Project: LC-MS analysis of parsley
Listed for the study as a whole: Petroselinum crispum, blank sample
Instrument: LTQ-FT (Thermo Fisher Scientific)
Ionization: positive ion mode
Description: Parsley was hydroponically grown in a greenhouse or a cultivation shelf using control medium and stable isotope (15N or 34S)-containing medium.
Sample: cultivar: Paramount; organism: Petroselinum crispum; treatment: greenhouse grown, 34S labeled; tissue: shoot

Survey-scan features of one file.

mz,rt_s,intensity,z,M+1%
550.139,2529,1.2e5,1,29
464.213,2529,1.1e5,-,-
517.285,2529,1.0e5,-,-
427.236,2529,9.7e4,-,-
787.267,2529,7.3e4,-,-
432.150,2529,6.9e4,-,-
467.223,2529,6.6e4,-,-
413.144,2529,6.0e4,-,-
555.243,2529,5.1e4,-,-
404.227,2529,3.9e4,-,-
717.260,2529,2.9e4,-,-
415.123,2529,2.0e4,-,-
427.197,2529,1.8e4,-,-
347.134,2533,1.3e5,-,-
463.217,2533,1.2e5,-,-
509.178,2533,7.7e4,1,19
274.129,2533,6.2e4,-,-
399.165,2533,5.9e4,-,-
562.343,2533,5.6e4,-,-
348.202,2533,4.2e4,-,-
503.249,2533,3.9e4,-,-
545.222,2533,3.5e4,-,-
496.240,2533,2.0e4,-,-
259.081,2533,1.5e4,-,-
465.234,2537,1.6e5,1,24
447.223,2537,1.2e5,-,-
541.322,2537,7.2e4,-,-
612.250,2537,5.9e4,-,-
285.169,2537,5.2e4,-,-
625.307,2537,3.8e4,-,-
315.180,2537,3.5e4,-,-
406.244,2537,2.1e4,-,-
547.239,2542,1.4e5,1,26
592.391,2542,5.6e4,-,-
585.287,2542,5.0e4,-,-
383.207,2542,4.0e4,-,-
333.191,2542,2.0e4,-,-
547.332,2545,1.2e5,-,-
512.234,2545,9.9e4,-,-
442.170,2545,7.6e4,-,-
441.234,2545,3.0e4,-,-
676.225,2545,2.3e4,-,-
685.399,2545,2.2e4,-,-
878.459,2545,1.6e4,-,-
400.254,2549,1.4e5,1,19
542.244,2549,1.3e5,-,-
352.160,2549,9.9e4,-,-
393.154,2549,9.8e4,-,-
363.165,2549,9.0e4,-,-
551.213,2549,5.8e4,-,-
461.202,2549,4.9e4,-,-
377.179,2549,3.1e4,-,-
554.222,2549,2.3e4,-,-
375.144,2549,2.1e4,-,-
281.138,2552,1.6e5,-,-
765.224,2552,1.3e5,-,-
472.276,2552,6.3e4,-,-
455.250,2552,5.7e4,-,-
323.207,2552,4.0e4,-,-
896.414,2552,2.7e4,-,-
667.148,2552,2.6e4,-,-
400.170,2552,1.6e4,-,-
389.217,2556,1.3e5,1,21
519.186,2556,9.5e4,-,-
706.122,2556,7.7e4,-,-
707.124,2556,5.9e4,-,-
540.345,2556,2.1e4,-,-
366.212,2556,1.8e4,-,-
762.318,2558,2.0e5,1,39
616.261,2558,1.2e5,1,34
502.285,2558,1.2e5,-,-
372.166,2558,1.1e5,-,-
506.187,2558,9.7e4,-,-
419.191,2558,8.4e4,-,-
429.139,2558,7.5e4,-,-
383.170,2558,6.4e4,-,-
745.292,2558,6.2e4,-,-
538.286,2558,5.6e4,-,-
411.112,2558,5.2e4,-,-
508.204,2558,5.1e4,-,-
869.239,2558,4.8e4,-,-
491.177,2558,3.8e4,-,-
549.198,2558,3.8e4,-,-
386.144,2558,3.0e4,-,-
464.248,2558,2.7e4,-,-
346.080,2558,2.3e4,-,-
445.134,2561,1.8e5,1,22
653.208,2561,1.5e5,-,-
325.113,2561,8.4e4,-,-
365.063,2561,7.9e4,-,-
462.161,2561,7.2e4,-,-
489.160,2561,6.9e4,-,-
349.089,2561,6.7e4,-,-
675.189,2561,4.2e4,-,-
680.170,2561,3.2e4,-,-
509.133,2561,2.1e4,-,-
843.219,2565,1.1e5,1,46
497.182,2565,1.0e5,-,-
534.183,2565,4.5e4,-,-
519.317,2565,2.4e4,-,-
610.228,2565,2.3e4,-,-
660.340,2565,1.8e4,-,-
423.202,2569,1.3e5,-,-
492.244,2569,7.7e4,-,-
641.170,2569,7.6e4,-,-
550.215,2569,7.3e4,-,-
537.126,2569,7.3e4,-,-
490.228,2569,4.1e4,-,-
430.301,2574,1.5e5,-,-
541.324,2574,8.0e4,-,-
547.240,2574,5.5e4,-,-
576.228,2574,3.8e4,-,-
554.354,2574,3.8e4,-,-
412.219,2574,3.1e4,-,-
443.191,2578,1.5e5,-,-
653.281,2578,1.2e5,1,34
390.176,2578,1.1e5,-,-
385.186,2578,9.0e4,-,-
425.093,2578,7.8e4,-,-
612.249,2578,7.5e4,1,28
564.193,2578,7.4e4,-,-
204.086,2578,4.8e4,-,-
595.220,2578,4.0e4,-,-
471.262,2582,1.4e5,-,-
527.229,2582,1.3e5,-,-
339.107,2582,8.7e4,-,-
586.250,2582,8.1e4,-,-
561.311,2582,6.1e4,-,-
511.256,2582,5.2e4,-,-
714.260,2582,4.9e4,-,-
633.280,2582,4.6e4,-,-
341.139,2582,4.0e4,-,-
364.196,2582,3.2e4,-,-
842.235,2586,7.7e4,-,-
249.061,2586,6.8e4,-,-
462.273,2586,5.6e4,-,-
825.209,2586,5.2e4,-,-
533.202,2586,3.8e4,-,-
290.087,2586,3.8e4,-,-
651.250,2586,3.6e4,-,-
451.065,2586,2.2e4,-,-
507.240,2586,2.1e4,-,-
395.096,2586,1.8e4,-,-
449.238,2590,1.9e5,1,21
892.344,2590,1.4e5,1,45
896.374,2590,1.4e5,-,-
287.185,2590,1.1e5,-,-
551.104,2590,1.0e5,-,-
460.276,2590,8.9e4,-,-
700.173,2590,4.5e4,-,-
467.251,2590,3.1e4,-,-
782.322,2590,1.7e4,-,-
295.102,2593,1.0e5,-,-
591.359,2593,6.3e4,-,-
513.255,2593,5.5e4,-,-
565.155,2593,4.7e4,-,-
566.281,2593,4.6e4,-,-
978.382,2593,3.9e4,-,-
475.215,2593,3.8e4,-,-
265.143,2593,3.4e4,-,-
498.187,2593,3.0e4,-,-
424.219,2593,2.4e4,-,-
283.154,2597,1.0e5,1,16
445.206,2597,9.5e4,-,-
942.460,2597,6.1e4,1,55
508.271,2597,2.8e4,-,-
485.201,2597,1.8e4,-,-
581.150,2600,1.5e5,1,30
499.182,2600,4.8e4,-,-
370.186,2600,4.6e4,-,-
438.234,2600,4.3e4,-,-
313.165,2600,3.1e4,-,-
501.172,2600,2.6e4,-,-
259.081,2600,1.5e4,-,-
606.239,2605,6.5e4,-,-
350.217,2605,2.8e4,-,-
427.199,2605,1.5e4,-,-
429.139,2610,1.9e5,-,-
341.139,2610,9.0e4,-,-
411.130,2610,8.7e4,-,-
780.293,2610,5.4e4,-,-
395.191,2615,1.0e5,-,-
537.327,2615,8.3e4,-,-
412.218,2615,7.6e4,-,-
406.244,2615,6.2e4,-,-
660.343,2615,6.1e4,1,38
862.434,2615,3.7e4,-,-
339.093,2615,2.7e4,-,-
548.308,2621,1.8e5,-,-
344.210,2621,1.8e5,-,-
643.318,2621,1.5e5,1,25
441.234,2621,8.3e4,-,-
653.282,2621,6.8e4,1,27
309.173,2621,6.0e4,-,-
551.139,2621,5.7e4,-,-
372.241,2621,5.1e4,-,-
458.261,2621,2.7e4,-,-
462.235,2621,2.6e4,-,-
437.178,2624,1.9e5,-,-
444.280,2624,1.7e5,1,18
